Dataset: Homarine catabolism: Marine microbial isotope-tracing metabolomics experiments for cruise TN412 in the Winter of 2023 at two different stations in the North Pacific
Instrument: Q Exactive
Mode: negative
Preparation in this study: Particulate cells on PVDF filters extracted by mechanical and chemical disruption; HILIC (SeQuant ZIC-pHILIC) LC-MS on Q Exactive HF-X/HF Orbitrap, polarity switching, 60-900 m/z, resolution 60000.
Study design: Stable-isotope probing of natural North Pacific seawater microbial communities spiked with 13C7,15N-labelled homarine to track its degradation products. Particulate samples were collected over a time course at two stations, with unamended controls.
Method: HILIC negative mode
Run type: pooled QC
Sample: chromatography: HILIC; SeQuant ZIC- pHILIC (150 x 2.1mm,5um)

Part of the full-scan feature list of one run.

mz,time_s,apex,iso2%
116.024,1185,4.1e4,-
117.018,1186,5.5e4,-
72.008,1186,3.9e4,-
158.925,1187,9.0e4,-
96.008,1187,4.3e4,-
362.823,1188,4.1e4,-
318.858,1189,1.7e5,-
340.840,1189,6.2e4,-
266.929,1189,4.4e4,-
114.019,1189,3.9e4,-
61.027,1190,7.0e4,-
234.945,1192,3.4e4,-
121.040,1193,3.4e4,-
78.918,1193,3.1e4,-
124.044,1193,2.6e4,-
61.017,1194,1.1e5,-
61.004,1195,7.0e4,-
328.879,1195,6.0e4,-
95.979,1195,4.3e4,-
215.010,1197,2.9e4,-
158.016,1197,2.7e4,-
294.904,1198,4.3e4,-
118.926,1198,2.6e4,-
176.941,1199,4.4e4,-
61.027,1200,7.2e4,-
314.886,1200,3.2e4,-
212.018,1201,4.4e4,-
256.236,1201,3.4e4,-
125.035,1201,2.7e4,-
94.029,1202,3.2e4,-
190.943,1202,2.4e4,-
138.067,1202,2.3e4,-
212.132,1202,4.0e4,-
212.877,1202,3.4e4,-
100.039,1203,3.7e4,-
159.067,1204,5.1e4,-
122.035,1205,1.1e5,-
121.051,1205,8.4e4,-
163.062,1205,6.7e4,-
171.067,1205,6.4e4,-
97.040,1205,5.8e4,-
150.067,1205,5.6e4,-
124.051,1205,4.4e4,-
96.008,1205,3.3e4,-
199.170,1206,5.1e4,-
145.051,1207,9.8e4,-
98.966,1207,6.0e4,-
204.913,1207,3.8e4,-
61.009,1207,3.6e4,-
90.009,1208,4.4e4,-
143.071,1208,3.9e4,-
228.070,1209,2.9e4,-
117.018,1211,4.1e4,-
215.010,1212,3.2e4,-
256.891,1212,3.0e4,-
234.945,1212,2.5e4,-
72.008,1213,2.9e4,-
196.935,1214,3.7e4,-
114.019,1214,3.7e4,-
94.029,1214,3.1e4,-
93.017,1214,2.3e4,-
111.019,1215,4.0e4,-
138.940,1215,2.4e4,-
107.035,1216,1.6e5,-
61.036,1216,6.8e4,-
118.040,1216,4.8e4,-
133.051,1216,4.7e4,-
110.035,1216,4.7e4,-
107.024,1216,4.6e4,-
150.067,1216,3.7e4,-
87.019,1216,3.4e4,-
137.035,1216,3.2e4,-
78.958,1218,3.9e4,-
116.079,1218,3.5e4,-
146.024,1219,2.8e4,-
157.011,1220,4.9e4,-
194.965,1220,3.0e4,-
103.039,1220,2.6e4,-
114.935,1222,3.0e4,-
290.903,1222,2.3e4,-
61.027,1223,7.1e4,-
165.040,1224,2.7e4,-
157.086,1224,2.1e4,-
71.013,1225,4.4e4,-
256.236,1226,3.3e4,-
101.060,1227,1.6e5,-
61.004,1227,6.5e4,-
61.009,1227,3.0e4,-
226.923,1227,2.4e4,-
82.960,1228,2.8e4,-
118.926,1230,2.7e4,-
138.940,1230,2.1e4,-
215.009,1231,3.8e4,-
163.062,1231,3.0e4,-
118.008,1232,1.1e5,-
254.919,1232,8.7e4,-
337.906,1234,3.5e4,-
196.935,1234,3.2e4,-
214.080,1235,1.2e5,-
148.112,1235,4.1e4,-
